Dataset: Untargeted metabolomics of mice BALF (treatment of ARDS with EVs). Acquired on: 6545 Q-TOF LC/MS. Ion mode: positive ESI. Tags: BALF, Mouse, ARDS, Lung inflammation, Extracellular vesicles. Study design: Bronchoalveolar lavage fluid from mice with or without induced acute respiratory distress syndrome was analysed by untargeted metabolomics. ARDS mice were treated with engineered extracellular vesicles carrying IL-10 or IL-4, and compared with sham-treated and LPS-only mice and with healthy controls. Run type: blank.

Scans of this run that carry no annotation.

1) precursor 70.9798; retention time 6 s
70.980 100
64.015 6
56.963 15

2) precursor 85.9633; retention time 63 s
85.963 100
84.007 3
72.040 1
71.998 7
68.981 29
57.973 2
57.935 1
56.964 8

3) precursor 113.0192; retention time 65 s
113.018 63
95.009 100
84.957 34
68.982 14

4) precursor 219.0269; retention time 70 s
201.010 16
200.924 14
177.063 29
169.982 19
159.098 4
159.048 100
62.981 23

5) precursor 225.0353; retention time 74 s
189.012 55
177.014 55
161.018 64
157.007 100
132.984 32
129.077 27
128.071 26
111.978 30
104.992 35
62.979 86

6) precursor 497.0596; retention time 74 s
316.996 100
271.975 3
256.975 40
226.964 13
217.959 2
196.952 29
72.045 2

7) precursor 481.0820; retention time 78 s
318.997 2
301.018 100
271.005 5
259.038 3
252.994 4
241.000 13
238.928 2
210.984 23
192.973 5
180.975 23

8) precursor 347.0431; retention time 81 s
254.993 77
232.061 11
221.034 7
219.019 58
203.020 8
191.023 100
170.997 41
166.979 26
159.000 27
131.001 22

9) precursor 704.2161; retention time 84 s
704.216 100
637.031 1
534.153 2
533.661 12
533.156 40
362.098 6
281.073 1
158.995 1
98.975 1

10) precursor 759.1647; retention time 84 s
723.188 6
525.115 4
471.097 6
453.093 5
441.093 51
417.049 100
400.034 4
381.072 19
321.050 12
261.029 11

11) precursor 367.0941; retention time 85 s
289.051 52
283.040 33
247.042 60
229.029 30
205.060 65
205.030 34
204.054 52
203.054 100
187.018 52
145.008 48

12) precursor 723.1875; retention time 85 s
441.094 100
381.072 37
351.059 8
321.049 18
291.042 5
273.025 7
261.030 26
243.012 5
182.995 6
140.987 4
